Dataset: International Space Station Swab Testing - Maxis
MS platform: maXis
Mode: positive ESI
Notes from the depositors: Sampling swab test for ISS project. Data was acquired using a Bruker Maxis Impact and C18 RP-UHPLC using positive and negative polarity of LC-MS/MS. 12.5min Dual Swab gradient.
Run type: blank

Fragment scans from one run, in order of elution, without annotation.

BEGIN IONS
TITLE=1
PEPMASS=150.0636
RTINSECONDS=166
150.061 50
106.039 44
105.034 999
95.050 97
81.036 42
77.040 172
END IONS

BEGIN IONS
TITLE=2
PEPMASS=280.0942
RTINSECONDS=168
213.114 214
205.046 54
204.044 542
186.033 347
157.014 44
156.012 488
125.090 88
124.088 999
122.072 84
109.048 43
108.045 592
92.051 247
END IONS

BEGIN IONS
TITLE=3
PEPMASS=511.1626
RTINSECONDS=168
302.075 113
301.073 632
234.084 123
233.079 999
END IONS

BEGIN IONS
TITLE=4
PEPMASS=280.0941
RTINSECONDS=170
213.114 197
205.046 43
204.044 501
186.033 334
156.012 460
125.090 75
124.087 999
122.072 93
109.048 47
108.045 619
95.061 49
92.051 282
END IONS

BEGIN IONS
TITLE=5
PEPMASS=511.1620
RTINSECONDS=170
303.071 43
302.076 86
301.073 612
234.082 139
233.079 999
END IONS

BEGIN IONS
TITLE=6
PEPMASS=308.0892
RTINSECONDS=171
308.090 105
242.112 71
241.108 532
213.114 166
205.047 74
204.044 490
186.033 341
184.007 490
148.051 251
136.040 284
125.088 64
125.074 52
124.088 999
123.079 556
122.073 106
121.049 58
120.045 494
108.045 147
96.068 149
95.062 121
93.035 187
65.041 56
END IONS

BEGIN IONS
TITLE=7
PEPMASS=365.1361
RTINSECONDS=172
365.135 649
355.053 145
354.060 137
353.061 600
336.052 151
335.048 999
318.036 188
317.036 478
303.078 183
279.086 83
253.991 101
231.998 139
226.049 120
215.025 79
204.038 79
198.053 301
197.012 120
190.029 104
181.048 87
180.045 138
162.033 100
160.991 79
END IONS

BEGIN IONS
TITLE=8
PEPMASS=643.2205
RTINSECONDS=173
366.138 170
365.136 999
301.072 106
END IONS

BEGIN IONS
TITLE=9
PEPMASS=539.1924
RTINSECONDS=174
389.047 41
301.075 197
262.114 100
261.111 999
233.077 80
END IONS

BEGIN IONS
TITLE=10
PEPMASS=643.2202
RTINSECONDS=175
602.019 74
366.139 236
365.135 999
337.107 58
301.073 141
279.096 60
END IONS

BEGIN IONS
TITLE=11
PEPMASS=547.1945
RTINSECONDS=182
339.111 43
338.108 141
337.104 999
233.078 142
END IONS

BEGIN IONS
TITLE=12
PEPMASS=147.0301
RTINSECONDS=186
128.054 51
105.035 999
95.052 67
77.039 153
END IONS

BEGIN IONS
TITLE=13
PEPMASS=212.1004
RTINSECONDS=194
150.065 76
149.060 477
106.038 130
105.035 999
95.050 95
77.041 90
END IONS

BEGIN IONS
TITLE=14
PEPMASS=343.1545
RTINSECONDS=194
267.050 141
215.022 192
211.066 53
197.012 94
179.001 82
164.079 113
163.077 791
160.989 78
130.998 69
106.039 66
105.034 999
END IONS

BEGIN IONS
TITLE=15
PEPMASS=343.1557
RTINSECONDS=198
303.025 52
267.056 73
215.025 93
197.011 143
179.003 119
164.079 114
163.076 983
160.990 75
106.037 85
105.034 999
END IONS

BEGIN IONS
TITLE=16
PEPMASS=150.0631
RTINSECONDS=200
122.021 45
105.035 999
95.051 134
77.039 140
END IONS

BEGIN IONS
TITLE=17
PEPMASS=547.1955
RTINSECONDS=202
338.108 233
337.105 999
233.079 190
END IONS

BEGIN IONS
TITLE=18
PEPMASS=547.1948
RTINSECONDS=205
338.108 265
337.105 999
233.077 198
END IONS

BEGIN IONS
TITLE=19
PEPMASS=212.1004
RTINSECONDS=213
150.064 41
149.060 431
106.038 135
105.034 999
95.050 56
77.040 128
END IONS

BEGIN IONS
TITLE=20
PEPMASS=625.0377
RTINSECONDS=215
623.031 200
622.028 999
540.006 125
477.989 47
END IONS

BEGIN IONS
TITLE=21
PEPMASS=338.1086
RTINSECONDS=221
338.108 999
249.043 186
197.014 250
179.002 693
160.993 208
END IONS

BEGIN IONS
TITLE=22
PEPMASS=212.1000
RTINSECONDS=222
149.061 484
106.037 117
105.035 999
77.040 90
END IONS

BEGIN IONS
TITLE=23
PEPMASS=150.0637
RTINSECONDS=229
106.037 76
105.035 999
95.049 125
81.033 43
77.039 200
END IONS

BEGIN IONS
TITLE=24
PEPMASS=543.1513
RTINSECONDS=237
337.105 111
335.060 57
334.066 174
333.063 999
233.080 237
END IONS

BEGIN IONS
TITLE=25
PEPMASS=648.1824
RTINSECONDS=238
338.109 146
337.105 999
335.060 120
334.065 148
333.064 838
END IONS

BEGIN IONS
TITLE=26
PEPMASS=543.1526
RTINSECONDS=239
337.104 601
335.059 46
334.065 159
333.063 999
234.083 50
233.079 266
END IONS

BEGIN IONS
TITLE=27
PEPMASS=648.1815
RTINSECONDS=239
338.112 137
337.104 999
334.072 52
333.061 280
END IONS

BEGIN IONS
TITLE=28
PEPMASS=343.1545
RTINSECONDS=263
267.056 120
233.078 47
215.022 124
198.020 50
197.011 118
179.000 64
163.076 513
160.991 50
106.037 80
105.034 999
END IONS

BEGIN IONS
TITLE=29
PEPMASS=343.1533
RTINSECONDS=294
267.060 97
215.026 169
197.010 160
179.002 101
164.079 145
163.076 735
106.037 103
105.034 999
98.987 50
END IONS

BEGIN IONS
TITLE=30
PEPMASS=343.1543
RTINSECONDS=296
285.063 55
267.058 105
215.024 152
197.013 176
179.002 60
164.077 79
163.076 642
160.993 66
106.038 105
105.035 999
END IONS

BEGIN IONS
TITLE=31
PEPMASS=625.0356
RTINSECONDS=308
623.032 198
622.029 999
540.007 120
477.991 47
END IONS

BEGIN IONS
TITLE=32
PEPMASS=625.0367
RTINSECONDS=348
623.032 201
622.029 999
540.006 123
477.990 50
END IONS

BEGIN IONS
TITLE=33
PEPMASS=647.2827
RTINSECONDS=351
439.204 56
438.198 225
437.194 999
337.105 257
END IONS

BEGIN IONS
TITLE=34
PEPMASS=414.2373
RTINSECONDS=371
414.237 999
397.233 119
396.227 424
329.172 93
133.064 52
131.003 49
119.079 47
END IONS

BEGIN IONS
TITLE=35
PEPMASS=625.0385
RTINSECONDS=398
623.032 198
622.029 999
540.006 114
END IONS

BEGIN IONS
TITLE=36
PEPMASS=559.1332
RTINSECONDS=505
559.132 999
357.071 40
356.073 34
301.056 82
287.009 28
285.013 31
283.049 28
227.050 39
225.067 27
223.062 41
END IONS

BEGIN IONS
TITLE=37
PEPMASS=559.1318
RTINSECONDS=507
559.131 999
557.391 23
374.106 24
359.081 33
358.071 44
357.066 35
355.073 29
301.061 33
299.051 24
287.016 23
227.040 44
226.043 42
225.063 87
223.065 56
END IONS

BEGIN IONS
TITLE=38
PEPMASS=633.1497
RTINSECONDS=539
633.150 999
431.080 21
373.097 29
361.030 29
359.065 34
359.033 24
358.063 38
357.069 139
356.069 48
355.072 75
301.065 27
300.061 25
299.061 68
287.010 25
285.013 49
283.049 25
281.051 28
268.999 21
226.049 22
225.060 38
224.064 39
223.067 68
END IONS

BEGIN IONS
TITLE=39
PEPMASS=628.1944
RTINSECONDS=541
373.088 81
372.100 94
371.101 185
360.030 89
359.027 247
357.067 256
356.070 301
355.069 999
341.016 65
303.020 65
301.055 62
300.061 131
299.062 482
285.009 376
281.049 173
267.000 163
225.044 225
224.065 109
223.064 520
167.056 78
149.046 119
73.048 64
END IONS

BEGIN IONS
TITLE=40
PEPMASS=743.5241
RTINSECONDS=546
737.494 590
679.465 405
621.433 639
574.383 635
564.392 396
563.383 463
554.362 625
526.363 518
505.333 603
497.326 585
496.829 999
496.332 387
467.816 572
438.294 639
409.269 810
389.253 382
380.749 446
263.147 454
186.124 828
175.133 661
117.093 441
59.054 391
END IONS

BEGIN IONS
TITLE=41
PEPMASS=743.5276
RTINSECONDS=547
738.514 317
737.497 500
679.464 719
621.421 424
612.910 474
612.413 371
563.379 534
526.352 336
525.859 333
525.353 512
438.785 500
438.287 873
389.252 324
380.245 515
371.242 336
351.231 364
338.110 342
337.098 371
233.174 358
117.093 999
99.082 437
81.033 390
END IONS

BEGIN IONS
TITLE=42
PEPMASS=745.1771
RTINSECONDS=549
745.178 999
737.513 15
679.454 18
612.909 12
563.386 13
554.877 15
525.349 23
496.839 16
496.328 29
467.809 30
467.305 16
447.301 22
438.788 18
438.292 13
409.268 20
380.246 18
331.209 17
233.177 14
186.122 20
175.133 32
117.092 25
99.081 12
END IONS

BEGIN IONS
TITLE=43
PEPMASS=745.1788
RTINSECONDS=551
745.178 999
738.516 11
737.500 13
679.456 24
621.423 12
554.366 22
525.341 12
524.852 10
505.336 11
467.809 18
467.301 14
447.295 16
438.283 17
409.762 14
409.266 24
389.242 12
380.239 11
337.099 9
331.210 12
233.175 24
157.107 13
117.093 12
END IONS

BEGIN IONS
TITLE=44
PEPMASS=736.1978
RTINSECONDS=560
679.459 267
612.415 242
583.399 276
554.376 398
525.850 494
525.348 415
505.335 212
496.832 346
496.328 483
467.812 372
467.308 640
447.294 483
438.789 297
438.288 999
409.772 322
409.265 702
389.249 487
380.750 292
380.246 479
186.123 394
175.135 249
117.092 358
END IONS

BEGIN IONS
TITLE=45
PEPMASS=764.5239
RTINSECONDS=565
764.524 999
762.587 45
761.580 66
745.518 112
745.179 195
744.840 124
525.851 47
371.747 38
337.104 59
284.818 63
184.892 42
140.068 41
117.093 40
END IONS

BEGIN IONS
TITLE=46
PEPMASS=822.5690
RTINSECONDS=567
822.567 999
765.182 85
764.858 146
764.541 61
764.183 78
744.833 64
678.595 53
467.322 55
438.294 53
409.266 96
337.109 79
215.150 70
186.124 61
175.134 53
166.127 53
END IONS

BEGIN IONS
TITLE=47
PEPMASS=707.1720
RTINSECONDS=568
707.168 999
431.085 65
372.107 44
366.149 31
365.134 43
361.029 65
358.076 53
357.065 168
356.067 65
355.069 78
343.012 37
301.062 72
300.068 49
299.057 39
287.003 48
286.012 52
283.046 36
225.063 64
225.041 36
223.063 30
190.898 46
167.058 31
END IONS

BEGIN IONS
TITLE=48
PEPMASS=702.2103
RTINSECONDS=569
445.122 104
430.090 104
429.087 252
371.102 239
361.027 84
360.030 133
359.028 319
357.068 181
356.072 247
355.071 999
341.019 125
300.063 103
299.062 304
297.081 97
286.011 114
285.011 333
282.280 135
281.051 174
266.999 86
225.044 161
224.064 78
223.063 631
END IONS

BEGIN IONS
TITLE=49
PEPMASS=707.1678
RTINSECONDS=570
707.169 999
431.087 44
373.099 38
371.099 36
361.027 58
360.029 37
359.031 36
358.072 30
357.070 155
356.071 101
355.068 95
341.018 30
301.063 45
300.063 45
299.064 50
287.006 49
286.016 39
285.007 33
225.060 45
224.063 31
223.064 75
73.048 35
END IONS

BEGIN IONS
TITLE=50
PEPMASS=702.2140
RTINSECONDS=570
445.118 88
430.089 116
429.087 215
372.102 83
371.101 250
361.028 81
360.030 118
359.030 410
357.068 225
356.070 333
355.070 999
341.018 85
300.063 153
299.061 572
297.083 128
285.009 280
281.052 103
266.998 90
225.045 142
224.064 146
223.064 457
167.055 81
END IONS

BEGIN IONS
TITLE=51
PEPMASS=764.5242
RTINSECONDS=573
764.525 999
762.600 32
761.584 76
746.194 19
745.845 26
745.512 39
745.169 82
744.846 49
709.164 15
707.176 15
621.411 16
503.332 16
496.833 33
496.331 41
467.303 20
438.290 19
380.252 14
211.095 14
157.125 17
118.093 18
117.093 22
99.081 15
END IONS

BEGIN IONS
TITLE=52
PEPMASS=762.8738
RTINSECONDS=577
745.851 348
745.512 972
744.841 889
679.453 411
621.433 541
554.373 351
525.859 525
525.349 999
505.340 521
496.849 427
496.331 332
467.817 478
467.312 355
447.300 466
439.292 371
438.301 359
389.253 446
380.747 415
380.251 585
184.888 351
117.090 348
115.076 612
END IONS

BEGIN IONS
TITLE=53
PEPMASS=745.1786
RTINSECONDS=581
745.178 999
737.502 16
679.464 11
621.415 22
554.365 11
525.353 23
496.329 31
467.311 17
438.287 26
437.284 12
400.256 10
389.244 15
380.251 16
233.173 22
175.135 29
157.125 20
137.108 19
117.092 84
115.076 10
108.088 24
99.083 12
87.047 13
END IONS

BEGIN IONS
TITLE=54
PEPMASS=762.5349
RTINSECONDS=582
749.167 216
745.855 458
745.514 781
745.180 999
744.839 318
737.517 321
621.421 211
554.374 435
505.343 307
497.327 221
496.840 337
496.327 411
495.825 221
467.803 300
467.305 258
447.297 337
438.290 565
409.267 458
380.250 425
371.235 337
351.228 272
337.105 211
END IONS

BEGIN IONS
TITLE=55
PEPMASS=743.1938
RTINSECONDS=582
738.507 241
737.495 383
554.371 312
525.352 537
505.342 487
496.829 405
496.333 246
467.810 266
467.307 501
447.303 367
438.793 345
438.286 473
409.262 537
351.214 246
232.124 230
215.147 298
175.133 865
157.122 449
137.107 244
117.092 999
115.072 241
101.097 293
END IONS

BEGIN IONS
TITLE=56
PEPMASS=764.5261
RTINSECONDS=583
764.524 999
762.591 16
761.584 31
745.856 16
745.525 24
745.180 26
744.849 19
737.503 15
583.389 15
563.380 17
554.363 13
505.335 11
496.331 13
467.805 14
467.312 25
447.292 15
438.289 18
409.258 13
389.250 16
380.243 9
175.133 17
117.089 15
END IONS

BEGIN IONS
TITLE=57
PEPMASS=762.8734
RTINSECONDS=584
745.522 275
745.172 651
744.845 737
737.502 282
583.397 374
554.379 366
525.850 437
525.349 516
505.335 521
496.833 542
496.326 699
467.306 366
447.294 310
438.289 999
437.279 313
409.262 508
380.249 394
371.239 269
211.093 303
175.131 435
157.123 295
117.091 704
END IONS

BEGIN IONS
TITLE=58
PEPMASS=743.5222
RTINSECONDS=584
737.501 268
681.093 149
680.462 158
621.425 130
525.343 264
496.830 203
496.328 206
438.284 225
409.261 219
400.257 128
389.250 270
380.247 247
342.221 140
337.102 199
313.206 130
233.174 318
175.134 616
117.092 999
115.075 196
108.086 333
99.082 372
97.065 143
END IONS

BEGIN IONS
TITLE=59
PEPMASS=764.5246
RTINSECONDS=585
764.525 999
762.600 13
761.588 26
745.173 10
744.837 13
737.506 19
679.463 12
525.356 9
505.337 10
496.332 19
467.798 13
467.314 18
447.292 12
438.788 12
438.290 15
409.266 10
389.248 10
380.745 10
380.242 13
337.102 9
157.104 9
117.091 12
END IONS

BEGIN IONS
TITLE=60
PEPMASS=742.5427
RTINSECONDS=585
737.501 446
679.463 262
612.421 348
584.892 205
506.337 258
467.314 372
447.285 203
438.790 408
409.776 274
409.264 537
389.255 229
380.243 293
371.239 212
337.111 246
233.173 596
175.134 854
117.092 999
115.076 267
108.083 305
101.099 286
99.080 312
87.045 277
END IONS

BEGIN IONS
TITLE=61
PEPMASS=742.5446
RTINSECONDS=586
739.830 274
738.504 345
679.451 322
641.938 259
525.355 575
496.326 329
483.369 259
438.288 421
409.269 367
371.236 380
351.223 329
190.899 511
175.133 868
157.123 479
137.110 341
117.091 977
115.074 999
108.088 556
99.081 437
87.046 268
81.031 332
END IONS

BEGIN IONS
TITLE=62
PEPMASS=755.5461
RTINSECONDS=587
583.392 381
554.872 345
554.370 441
526.351 285
525.852 364
525.347 632
496.830 357
496.327 617
467.810 487
467.311 796
447.293 464
438.789 370
438.289 943
409.766 304
409.267 999
389.253 408
380.746 289
380.248 395
351.225 431
186.126 313
175.133 492
117.091 425
END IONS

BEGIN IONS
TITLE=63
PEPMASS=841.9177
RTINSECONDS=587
841.914 999
670.960 48
525.848 44
525.345 58
337.105 79
END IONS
